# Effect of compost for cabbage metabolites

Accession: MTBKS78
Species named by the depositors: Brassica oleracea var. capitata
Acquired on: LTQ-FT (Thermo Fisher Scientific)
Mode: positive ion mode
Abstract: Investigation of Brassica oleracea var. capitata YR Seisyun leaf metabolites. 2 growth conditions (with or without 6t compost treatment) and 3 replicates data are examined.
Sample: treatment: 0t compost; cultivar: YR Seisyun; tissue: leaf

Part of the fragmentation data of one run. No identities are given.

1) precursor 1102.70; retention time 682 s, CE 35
**top** 665.31 666.36
**high** 485.37 647.32 648.28 1084.57
**mid** 339.28 486.29 504.39 607.27 608.38 874.40 891.58 892.47 893.38 971.45 989.56 1043.58 1044.46 1074.51 1083.60
**low** 357.15 372.22 391.33 505.20 745.28 746.40 858.44

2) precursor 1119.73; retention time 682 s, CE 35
**top** 1101.37

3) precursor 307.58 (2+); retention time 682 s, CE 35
**top** 130.13 275.74 298.68 355.05 484.12
**high** 242.73 269.74
**mid** 131.18 179.14 202.07 244.03 280.10 299.73 356.08 357.08 381.11 409.14 485.14 538.17
**low** 162.06 233.02 266.09 270.60 276.79 410.19 486.09 539.28

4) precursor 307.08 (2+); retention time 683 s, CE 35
**top** 130.04 275.69 298.83 355.09 484.06
**high** 242.81 269.64
**mid** 298.23 356.19 409.08 485.15 538.20
**low** 131.17 179.19 231.20 260.83 381.23 466.13

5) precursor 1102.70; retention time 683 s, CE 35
**top** 665.26 666.32
**high** 647.37 648.37 1083.71 1084.62
**mid** 339.14 485.29 486.29 607.23 891.34 892.36 971.58 1043.36 1044.50
**low** 357.29 391.43 487.33 504.36 514.33 536.22 598.35 608.36 633.38 746.23 835.31 893.35 1074.46

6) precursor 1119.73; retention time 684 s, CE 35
**top** 892.51 911.49 1091.66

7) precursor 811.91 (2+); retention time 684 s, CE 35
**top** 680.31 736.79
**high** 737.52 788.55
**mid** 666.42 667.04 681.08 722.84 723.61 728.12 793.65 802.20 1066.52 1164.48 1165.56 1166.53 1222.56
**low** 308.28 665.81 789.49 794.35 994.39 995.49 1065.51 1067.52 1221.56 1223.52

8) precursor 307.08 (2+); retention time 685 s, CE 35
**top** 130.07 275.67 298.52 355.08 484.11
**high** 242.69 269.66
**mid** 299.14 356.19 381.16 409.16 485.20 538.15
**low** 131.23 177.24 179.16 410.11 466.07 539.16

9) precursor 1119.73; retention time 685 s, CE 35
**top** 667.42

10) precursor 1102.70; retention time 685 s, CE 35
**top** 665.30 666.32
**high** 485.28 647.29 1084.65
**mid** 339.29 486.25 487.21 607.24 648.36 892.36 971.56 1043.38 1044.44 1083.65
**low** 391.24 504.27 598.37 608.38 745.38 834.46 874.46 891.51 893.45 970.51 989.38 1073.80 1074.62

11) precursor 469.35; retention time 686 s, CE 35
**top** 424.94 435.30 450.95
**high** 245.11 325.33 405.25 409.96 422.52 426.96 447.64
**mid** 251.33 255.56 280.54 307.13 335.44 351.27 352.36 354.33 371.17 376.64 378.83 381.48 432.89 452.27

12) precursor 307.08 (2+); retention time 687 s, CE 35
**top** 130.08 298.69 355.12 484.09
**high** 242.77 269.70 275.66
**mid** 261.01 356.19 381.05 409.09 485.19 538.09
**low** 131.04 231.18 244.08 539.09

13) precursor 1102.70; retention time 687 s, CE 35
**top** 665.29 666.27 1084.67
**high** 485.22 647.24 648.22 1044.43
**mid** 339.21 372.25 486.32 504.21 607.22 608.36 633.26 745.33 746.31 891.43 892.28 893.38 971.51 989.43 1043.58 1083.56
**low** 357.47 537.31 598.58 874.78 1074.47

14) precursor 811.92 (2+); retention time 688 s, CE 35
**top** 737.13
**high** 680.19 680.97 736.53
**mid** 666.40 723.11 727.92 737.91 788.42 789.13 793.32 794.15 802.25 1066.59 1164.50 1165.50 1166.59 1222.63
**low** 308.18 555.32 667.57 995.48 1065.05 1065.81 1067.49 1221.61 1223.57

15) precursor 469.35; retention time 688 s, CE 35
**top** 380.01 450.77
**high** 271.84 371.50 377.02 410.32 435.78 452.02 455.41
**mid** 176.28 193.22 209.00 218.98 235.12 276.86 337.96 340.31 343.05 433.40

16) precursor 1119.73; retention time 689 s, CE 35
**top** 1101.51

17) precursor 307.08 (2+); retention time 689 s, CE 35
**top** 130.10 298.64 355.17 484.04
**high** 242.63 269.55 275.69
**mid** 356.18 381.03 409.10 485.14 538.15
**low** 231.18 243.98 260.55 261.19 270.21 289.17 466.31

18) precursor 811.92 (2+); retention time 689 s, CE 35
**top** 680.41 736.80
**high** 737.53 788.56 1165.61
**mid** 666.26 667.07 681.48 723.03 728.14 793.65 802.23 1066.51 1164.54 1166.58 1222.59
**low** 308.32 538.36 728.91 789.53 794.49 994.55 995.46 1065.43 1067.50 1167.53 1221.70 1223.59

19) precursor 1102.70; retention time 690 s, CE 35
**top** 665.27 666.29
**high** 485.29 647.27 648.42 1044.45 1084.69
**mid** 339.21 391.34 486.26 504.40 607.29 608.38 891.55 892.38 893.39 971.48 989.52 1043.40 1074.57 1083.72
**low** 487.30 598.33 633.46 637.37 834.15 835.28 970.47

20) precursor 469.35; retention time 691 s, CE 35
**top** 307.11 325.06 408.96
**high** 182.30 194.07 317.82 319.03 338.18 339.15 348.99 370.97 379.22 423.21 451.02 452.45
**mid** 178.34 258.95 282.82 350.57 357.33 361.33 388.90 404.96

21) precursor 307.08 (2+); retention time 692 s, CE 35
**top** 130.11 298.61 355.05 484.11
**high** 242.67 269.75 275.61
**mid** 276.23 356.14 381.07 409.14 485.23 538.15
**low** 131.15 231.11 244.06 261.30 410.12 466.20

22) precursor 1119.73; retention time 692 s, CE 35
**top** 962.49 1101.19

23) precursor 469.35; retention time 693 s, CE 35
**top** 408.63 423.10 425.05
**high** 226.09 307.27 376.91 450.99 452.24
**mid** 214.15 216.91 231.18 236.70 294.70 316.03 338.07 378.98 387.78 392.16 404.94
**low** 280.23 322.29

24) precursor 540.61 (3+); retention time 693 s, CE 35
**top** 523.21 551.66 736.36 1049.73
**high** 270.13 390.76 473.08
**mid** 257.21 339.51 345.89 394.98 446.99 476.22 504.14 735.41

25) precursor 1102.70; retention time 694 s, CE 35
**top** 665.27 666.21
**high** 647.25 1084.67
**mid** 339.21 485.27 486.27 607.38 648.27 891.34 892.42 893.42 1043.31 1044.54 1083.55
**low** 391.19 487.29 504.36 514.55 598.26 608.33 617.29 745.61 834.20 875.52 970.38 971.41 989.56

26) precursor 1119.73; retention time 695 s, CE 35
**top** 777.68
**mid** 422.99

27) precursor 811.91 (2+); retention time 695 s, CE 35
**top** 736.80 737.53
**high** 680.28 681.02 723.07
**mid** 666.29 667.07 728.56 788.36 789.08 793.73 802.24 1066.47 1164.56 1165.60 1166.55 1222.65
**low** 308.17 456.29 738.48 794.55 994.53 995.44 1065.54 1067.46 1221.82 1223.60 1224.80

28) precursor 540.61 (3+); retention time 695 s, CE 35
**top** 339.31 529.17 736.34
**high** 346.15 391.23 409.09
**mid** 351.56 464.23 472.07 1255.75

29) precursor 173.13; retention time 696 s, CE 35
**top** 156.09
**high** 132.13 155.11
**mid** 145.20
**low** 117.14 127.06 131.20

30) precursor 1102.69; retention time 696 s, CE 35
**top** 665.32 666.34
**high** 485.31 486.36 647.28 648.22 1044.47 1084.56
**mid** 339.15 504.31 607.20 608.35 835.29 891.50 892.49 893.43 1043.32 1083.67
**low** 372.27 391.26 487.28 599.29 779.47 834.39 875.47 970.40 989.48 1074.42

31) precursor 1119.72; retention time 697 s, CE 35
**top** 1087.16

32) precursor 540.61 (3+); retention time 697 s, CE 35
**top** 736.73
**high** 491.53
**mid** 404.98 520.16 525.81 582.78 727.90
**low** 360.30 376.28 392.15 396.27 440.44 455.74 476.14 482.99 497.98 512.37 522.53 523.48 626.39 1037.53

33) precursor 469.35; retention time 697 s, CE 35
**top** 259.14 333.16 376.29 422.94 433.22 450.90
**high** 166.23 201.39 219.22 251.09 279.03 320.16 339.34 340.33 341.34 371.10 377.20 380.17 410.26 423.70 425.26 454.91
**mid** 187.06 262.24 293.78 308.29 322.23 391.15

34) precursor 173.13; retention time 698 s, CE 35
**top** 156.12
**high** 155.26
**mid** 132.10 145.16
**low** 127.08 131.15

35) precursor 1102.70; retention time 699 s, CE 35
**top** 665.25 666.27
**high** 485.34 486.28 647.28 1044.49 1084.58
**mid** 339.32 607.20 608.36 632.27 648.30 892.30 893.42 971.60 989.55 1043.47 1083.66
**low** 357.10 391.32 487.31 504.21 505.36 535.96 746.36 835.31 891.41 988.39

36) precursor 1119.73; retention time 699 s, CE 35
**top** 996.15

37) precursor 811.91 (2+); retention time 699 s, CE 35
**top** 736.98
**high** 680.27
**mid** 666.62 681.02 722.74 723.42 737.95 788.57 793.75 1066.52 1164.60 1165.66 1166.52 1222.67
**low** 665.88 728.17 794.54 801.99 802.66 995.46 1065.49 1067.41 1221.78 1223.60

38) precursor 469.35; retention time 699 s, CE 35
**top** 451.24
**high** 237.97 321.32 333.16 334.72 338.18 339.13 377.05 433.24 460.45
**mid** 164.08 227.25 257.08 281.04 282.03 326.03 336.74 345.27 349.18 351.06 354.18 371.37 375.33 423.28 445.79 452.48

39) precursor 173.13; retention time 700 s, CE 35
**top** 156.20
**high** 155.24
**mid** 131.39 132.12 145.25
**low** 117.08 127.06 130.29

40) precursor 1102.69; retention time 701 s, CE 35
**top** 665.27 666.26
**high** 485.36 647.26 1084.54
**mid** 339.05 486.28 504.27 598.50 607.38 648.25 891.41 892.37 1043.48 1044.50 1083.51
**low** 357.29 514.12 599.55 608.35 632.32 778.27 834.14 970.54 971.61 988.38 989.62 1074.59

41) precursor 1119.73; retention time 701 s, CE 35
**top** 767.96 796.34
**high** 987.97

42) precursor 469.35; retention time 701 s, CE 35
**top** 333.23 451.27
**high** 338.40 339.93 355.15 377.04 379.64 423.12
**mid** 219.33 251.60 294.00 371.06 379.04 392.01 394.98 421.27 424.73 428.50 434.12 441.91 460.67
**low** 242.14 331.35

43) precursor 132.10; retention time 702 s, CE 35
**top** 86.12

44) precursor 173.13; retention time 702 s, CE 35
**top** 156.21
**high** 155.27
**mid** 132.00 145.20
**low** 127.13 130.27 131.11 137.99 141.31

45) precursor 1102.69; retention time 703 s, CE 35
**top** 665.24 666.29
**high** 485.27 486.22 647.31 648.32 1084.57
**mid** 339.29 391.21 487.33 607.18 608.35 746.34 891.21 892.29 893.36 970.46 971.45 1043.65 1044.57 1083.50
**low** 504.27 599.34 745.33 834.43 875.59 989.47 1073.40

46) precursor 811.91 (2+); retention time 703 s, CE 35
**top** 736.80
**high** 680.25 681.05 737.53 788.58 1165.59
**mid** 666.25 667.04 723.19 793.68 802.33 1065.53 1066.51 1164.55 1166.58 1222.66
**low** 308.27 456.29 722.49 727.82 728.73 789.59 794.51 994.53 995.52 1067.48 1221.72 1223.63

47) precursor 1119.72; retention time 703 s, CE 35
**top** 927.69
**high** 392.02 667.58 988.04
**mid** 982.68

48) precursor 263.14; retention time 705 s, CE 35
**top** 132.14
**mid** 86.22

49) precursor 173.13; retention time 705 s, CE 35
**top** 156.21
**mid** 132.14 145.05 155.15
**low** 115.07 117.14 127.13 131.27

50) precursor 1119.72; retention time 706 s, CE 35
**top** 892.44

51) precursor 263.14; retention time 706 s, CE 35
**top** 132.12
**mid** 86.25
